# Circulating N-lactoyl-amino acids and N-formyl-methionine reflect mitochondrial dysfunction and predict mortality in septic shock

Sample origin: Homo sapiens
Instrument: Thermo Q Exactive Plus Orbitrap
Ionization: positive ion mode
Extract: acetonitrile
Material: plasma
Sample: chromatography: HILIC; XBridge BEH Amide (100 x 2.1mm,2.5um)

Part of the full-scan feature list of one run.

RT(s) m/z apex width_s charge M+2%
280 114.037 1.6e5 7 - -
280 246.134 1.2e5 7 - -
281 118.079 4.7e5 8 - -
281 129.102 3.1e5 6 - -
281 212.092 2.3e5 8 - -
281 136.022 1.7e5 126 - -
281 344.207 1.3e5 14 - -
281 424.111 9.7e4 11 - -
281 189.069 8.7e4 9 - -
283 465.619 3.2e5 8 2 -
283 227.103 2.2e5 6 - -
283 166.108 1.9e5 6 - -
283 104.099 1.4e5 15 - -
283 356.141 9.0e4 6 - -
284 428.123 1.3e6 9 1 -
284 177.135 1.1e6 8 - -
284 202.155 8.6e5 6 - -
284 233.063 6.0e5 11 - -
284 708.136 3.5e5 6 - -
284 145.099 3.4e5 6 - -
284 200.128 3.2e5 12 - -
284 444.096 2.1e5 7 - -
284 326.087 1.1e5 8 - -
284 70.065 9.6e4 5 - -
284 249.085 9.0e4 7 - -
285 104.110 9.9e5 11 - -
285 244.079 8.4e5 14 1 -
285 417.161 8.0e5 5 - -
285 258.109 7.9e5 5 - -
285 175.108 7.9e5 7 - -
285 126.066 5.9e5 5 - -
285 274.072 4.2e5 8 - -
285 443.207 2.4e5 4 - -
285 427.024 2.2e5 6 - -
285 321.049 2.0e5 4 - -
285 293.057 1.7e5 7 - -
285 104.095 1.6e5 6 - -
285 799.110 1.4e5 5 - -
285 271.075 1.4e5 7 - -
285 358.113 1.4e5 7 - -
285 272.074 1.2e5 6 - -
285 611.162 9.9e4 7 - -
286 104.103 1.2e6 8 - -
286 104.111 1.2e6 6 - -
286 396.069 1.0e6 6 1 -
286 402.077 4.4e5 5 - -
286 201.160 4.4e5 6 - -
286 104.112 3.8e5 7 - -
286 458.159 3.6e5 5 - -
286 172.083 3.3e5 7 - -
286 106.111 3.0e5 9 - -
286 104.113 2.6e5 9 - -
286 228.010 2.5e5 7 - -
286 307.026 2.5e5 6 - -
286 315.041 2.4e5 6 - -
286 104.119 2.2e5 7 - -
286 104.114 2.0e5 5 - -
286 433.032 1.4e5 6 - -
286 164.038 1.4e5 6 - -
286 510.154 1.3e5 5 - -
286 108.044 1.2e5 9 - -
286 329.080 1.1e5 6 - -
286 206.028 9.2e4 6 - -
286 335.138 7.7e4 6 - -
287 91.054 1.6e6 7 1 -
287 95.049 9.2e5 7 - -
287 104.104 8.5e5 5 - -
287 286.128 8.0e5 6 1 -
287 348.069 7.6e5 8 1 -
287 118.065 4.7e5 6 - -
287 204.063 4.2e5 6 - -
287 168.063 4.0e5 6 - -
287 121.065 3.3e5 6 - -
287 183.078 3.1e5 6 - -
287 351.062 3.1e5 8 - -
287 416.166 2.9e5 7 - -
287 226.045 2.1e5 7 - -
287 107.049 1.9e5 8 - -
287 137.060 1.6e5 6 - -
287 438.234 1.5e5 6 - -
287 134.060 1.4e5 7 - -
287 103.054 1.4e5 7 - -
287 507.161 1.4e5 6 - -
287 565.262 1.4e5 5 - -
287 111.044 1.1e5 7 - -
287 560.306 1.1e5 11 - -
287 77.038 7.3e4 5 - -
289 148.097 1.5e6 5 - -
289 219.098 1.1e6 7 - -
289 391.102 9.9e5 5 - -
289 318.191 7.9e5 5 - -
289 372.066 7.7e5 5 - -
289 273.144 5.3e5 6 - -
289 224.113 4.1e5 7 - -
289 270.145 3.3e5 6 - -
289 196.023 3.0e5 6 - -
289 257.053 2.9e5 7 - -
289 435.252 2.8e5 7 - -
289 390.105 2.7e5 5 - -
289 132.044 2.3e5 9 - -
289 407.075 2.3e5 5 - -
289 268.090 2.2e5 5 - -
289 400.171 2.1e5 5 - -
289 331.227 1.9e5 6 - -
289 134.118 1.7e5 13 - -
289 189.019 1.7e5 5 - -
289 408.074 1.5e5 5 - -
289 194.102 1.2e5 11 - -
289 101.071 1.2e5 11 - -
290 138.055 1.2e6 6 1 -
290 213.085 2.6e5 7 - -
290 169.058 2.4e5 7 - -
290 276.181 2.1e5 5 - -
290 381.187 1.1e5 5 - -
290 178.108 9.5e4 7 - -
290 157.061 9.3e4 12 - -
291 122.081 1.4e6 11 - -
291 175.071 7.5e5 5 - -
291 387.151 6.6e5 6 - -
291 317.207 6.1e5 5 - -
291 103.087 4.3e5 7 - -
291 110.060 4.1e5 6 - -
291 252.090 4.0e5 6 - -
291 147.076 3.8e5 7 - -
291 191.103 3.6e5 6 - -
291 118.100 3.4e5 7 - -
291 136.043 3.4e5 8 - -
291 319.107 3.0e5 13 - -
291 269.149 2.9e5 6 - -
291 260.070 2.5e5 5 - -
291 373.160 2.4e5 7 - -
291 118.072 2.3e5 6 - -
291 160.097 2.3e5 7 - -
291 201.087 1.9e5 8 - -
291 115.060 1.9e5 11 - -
291 404.617 1.7e5 5 - -
291 157.097 1.6e5 8 - -
291 374.254 1.6e5 5 - -
291 167.037 1.4e5 8 - -
291 337.143 1.3e5 7 - -
291 262.086 1.3e5 7 - -
291 237.087 1.2e5 12 - -
291 212.114 1.2e5 6 - -
291 765.332 1.0e5 5 - -
291 228.084 8.9e4 9 - -
291 205.057 8.8e4 8 - -
291 115.050 8.3e4 13 - -
291 146.093 8.2e4 8 - -
292 188.103 1.6e6 6 1 -
292 485.163 1.5e6 6 1 -
292 118.082 1.2e6 6 1 -
292 74.024 9.8e5 7 - -
292 190.107 9.5e5 5 - -
292 119.084 9.1e5 7 - -
292 453.117 7.5e5 5 1 -
292 217.118 7.5e5 6 - -
292 118.093 6.6e5 5 - -
292 129.066 5.8e5 7 - -
292 118.044 4.9e5 7 - -
292 201.984 4.9e5 7 - -
292 141.066 4.6e5 6 - -
292 172.097 4.1e5 6 - -
292 222.097 3.3e5 6 - -
292 155.082 2.6e5 6 - -
292 159.113 2.6e5 12 - -
292 118.102 2.5e5 6 - -
292 118.130 2.2e5 11 - -
292 162.050 2.1e5 6 - -
292 181.053 1.9e5 8 - -
292 245.075 1.8e5 7 - -
292 73.078 1.8e5 5 - -
292 307.096 1.6e5 6 - -
292 222.079 1.6e5 5 - -
292 249.144 1.4e5 5 - -
292 312.111 1.4e5 5 - -
292 156.077 1.2e5 11 - -
292 98.071 8.4e4 9 - -
292 170.092 7.5e4 8 - -
292 113.060 7.3e4 9 - -
293 158.081 1.5e6 6 - -
293 228.098 1.3e6 5 - -
293 773.077 1.1e6 6 1 29
293 523.048 1.0e6 7 - -
293 398.033 8.0e5 8 - -
293 493.130 7.2e5 6 - -
293 80.050 5.5e5 113 - -
293 127.021 5.4e5 7 - -
293 310.084 5.1e5 5 - -
293 176.092 3.1e5 7 - -
293 273.018 2.7e5 9 - -
293 137.027 2.6e5 5 - -
293 140.071 2.6e5 5 - -
293 195.032 2.3e5 6 - -
293 98.035 2.2e5 11 - -
293 315.127 2.0e5 7 - -
293 104.082 1.9e5 6 - -
293 120.102 1.6e5 6 - -
293 315.105 1.5e5 6 - -
293 260.083 1.4e5 7 - -
293 260.053 1.3e5 13 - -
293 198.087 1.2e5 6 - -
293 260.161 1.2e5 9 - -
293 400.029 1.1e5 7 - -
293 96.081 1.1e5 7 - -
293 90.091 1.0e5 52 - -
293 246.134 1.0e5 5 - -
293 106.050 1.0e5 6 - -
293 110.071 8.0e4 9 - -
293 103.050 7.4e4 8 - -
294 254.161 1.5e6 6 1 -
294 251.037 1.5e6 6 - -
294 196.072 1.3e6 5 - -
294 188.128 1.2e6 6 1 -
294 130.050 8.1e5 6 - -
294 108.011 7.9e5 7 - -
294 167.049 6.2e5 7 - -
294 143.049 4.4e5 7 - -
294 618.145 3.8e5 5 - -
294 501.066 3.0e5 5 - -
294 85.027 2.9e5 11 - -
294 208.064 2.5e5 5 - -
294 648.063 2.4e5 5 - -
294 128.107 2.4e5 7 - -
294 376.051 2.2e5 6 - -
294 127.019 2.2e5 7 - -
294 626.080 1.9e5 5 - -
294 585.555 1.7e5 5 - -
294 99.067 1.6e5 6 - -
294 253.032 1.5e5 5 - -
294 215.096 1.4e5 5 - -
294 218.092 1.3e5 5 - -
294 90.055 9.3e4 8 - -
296 294.155 8.5e5 6 - -
296 198.074 4.1e5 5 - -
296 300.175 3.7e5 8 - -
296 298.151 3.2e5 5 - -
296 143.118 2.6e5 7 - -
296 795.059 2.2e5 7 - -
296 525.043 1.9e5 6 - -
296 670.045 9.8e4 5 - -
296 533.111 9.1e4 5 - -
297 86.060 1.5e6 6 - -
297 548.234 1.4e6 6 - -
297 128.071 1.4e6 6 - -
297 132.066 1.1e6 6 - -
297 316.137 9.2e5 8 1 -
297 173.042 7.8e5 6 - -
297 325.053 5.3e5 6 - -
297 322.157 3.6e5 9 - -
297 314.084 3.1e5 5 - -
297 163.978 1.5e5 15 - -
297 332.110 1.4e5 6 - -
297 545.030 1.3e5 6 - -
297 115.039 1.2e5 5 - -
297 381.106 1.0e5 8 - -
298 167.031 7.4e5 6 - -
298 229.124 5.7e5 6 - -
298 553.189 4.0e5 5 - -
298 242.079 3.9e5 5 - -
298 420.015 3.9e5 6 - -
298 303.071 3.1e5 5 - -
298 321.202 2.7e5 5 - -
298 313.144 2.4e5 82 - -
298 185.960 2.4e5 7 - -
298 206.137 2.2e5 16 - -
298 265.151 2.2e5 7 - -
298 475.063 1.7e5 4 - -
298 441.997 1.4e5 7 - -
298 87.044 8.9e4 7 - -
299 102.091 6.0e5 7 - -
299 196.023 5.5e5 7 - -
299 100.112 4.6e5 7 - -
299 220.004 4.1e5 6 - -
299 350.049 2.4e5 6 - -
299 208.140 1.9e5 5 - -
299 232.129 1.2e5 9 - -
299 76.076 7.2e4 6 - -
300 246.095 5.7e5 5 - -
300 230.152 5.1e5 5 - -
300 320.171 3.1e5 6 - -
300 201.073 2.9e5 6 - -
300 254.111 2.5e5 8 - -
301 169.986 1.6e6 8 - -
301 95.060 1.1e6 6 - -
301 196.094 6.4e5 5 - -
301 231.134 6.3e5 5 - -
301 207.074 5.1e5 3 - -
301 433.237 4.7e5 6 - -
301 243.038 3.4e5 3 - -
301 188.176 3.3e5 37 - -
301 316.982 2.9e5 7 - -
301 347.095 2.1e5 8 - -
301 295.001 1.6e5 10 - -
301 529.294 1.5e5 8 - -
301 430.162 1.5e5 7 - -
303 84.081 1.7e6 8 - -
303 233.063 1.6e6 7 - -
303 443.166 6.9e5 8 - -
303 214.082 6.5e5 6 - -
303 215.043 5.0e5 5 - -
303 189.087 4.5e5 6 - -
303 140.068 4.3e5 7 - -
303 255.095 4.0e5 5 - -
303 157.097 3.5e5 12 - -
303 185.092 2.8e5 13 - -
303 428.123 2.5e5 5 - -
303 252.095 2.4e5 5 - -
303 319.100 2.0e5 6 - -
303 374.035 1.6e5 7 - -
303 503.114 1.5e5 6 - -
303 501.198 1.0e5 5 - -
303 386.124 9.0e4 6 - -
304 292.150 1.1e6 5 - -
304 158.092 9.8e5 6 - -
304 304.082 5.3e5 6 - -
304 288.084 4.9e5 7 - -
304 136.037 4.3e5 8 - -
304 413.124 2.9e5 7 - -
304 286.101 2.8e5 5 - -
304 150.000 2.4e5 10 - -
304 98.060 2.3e5 13 - -
304 403.142 2.1e5 14 - -
304 131.082 2.1e5 8 - -
304 103.050 1.4e5 15 - -
304 219.048 1.3e5 6 - -
304 188.103 1.3e5 5 - -
305 383.116 1.5e6 13 1 -
305 567.278 1.2e6 5 1 -
305 187.071 7.4e5 6 - -
305 211.077 6.5e5 14 - -
305 152.071 6.3e5 9 - -
305 145.097 6.3e5 6 - -
305 294.155 6.3e5 8 - -
305 269.124 5.3e5 5 - -
305 251.037 3.4e5 6 - -
305 264.570 3.0e5 5 - -
305 102.055 2.8e5 20 - -
305 266.102 2.6e5 9 - -
305 108.048 2.6e5 6 - -
305 359.124 2.5e5 12 - -
305 119.049 2.1e5 10 - -
305 304.991 1.9e5 5 - -
305 233.113 1.6e5 7 - -
305 98.035 1.5e5 8 - -
305 188.071 1.3e5 13 - -
305 483.127 1.3e5 17 - -
305 115.062 1.3e5 9 - -
305 218.102 1.2e5 6 - -
306 396.150 1.6e6 9 1 -
306 118.123 1.4e6 9 - -
306 165.055 1.3e6 10 1 -
306 136.076 1.2e6 12 - -
306 546.211 8.0e5 5 1 -
306 130.050 7.0e5 15 - -
306 568.193 6.0e5 5 - -
306 123.044 4.3e5 10 - -
306 221.063 4.1e5 15 - -
306 347.192 4.0e5 6 - -
306 139.050 2.5e5 3 - -
306 574.135 2.4e5 5 - -
306 491.264 2.0e5 5 - -
306 151.039 1.8e5 5 - -
306 217.118 1.5e5 10 - -
306 220.030 1.4e5 14 - -
306 175.144 1.4e5 18 - -
306 594.117 1.3e5 6 - -
306 221.025 1.3e5 16 - -
306 146.053 7.8e4 6 - -
307 241.070 1.6e6 12 - -
307 147.076 1.3e6 6 - -
307 197.053 1.2e6 14 - -
307 218.114 1.1e6 6 - -
307 509.163 1.1e6 5 1 -
307 169.058 9.6e5 6 - -
307 246.091 9.3e5 6 - -
307 391.102 9.0e5 15 1 -
307 397.122 8.4e5 14 - -
307 243.095 7.3e5 5 - -
307 280.104 6.3e5 5 - -
307 504.207 5.6e5 5 - -
307 203.139 5.1e5 6 - -
307 271.140 4.4e5 5 - -
307 161.129 3.9e5 19 - -
307 290.067 3.9e5 5 - -
307 183.081 3.7e5 6 - -
307 395.156 3.7e5 14 - -
307 544.124 3.6e5 6 - -
307 159.076 3.2e5 6 - -
307 219.098 3.1e5 5 - -
307 390.105 3.0e5 14 - -
307 203.065 2.7e5 12 - -
307 110.071 2.7e5 8 - -
307 160.060 2.4e5 10 - -
307 207.098 2.4e5 7 - -
307 262.140 2.2e5 5 - -
307 227.083 2.2e5 12 - -
307 340.198 2.1e5 5 - -
307 144.982 2.0e5 14 - -
307 178.071 2.0e5 8 - -
307 236.095 2.0e5 8 - -
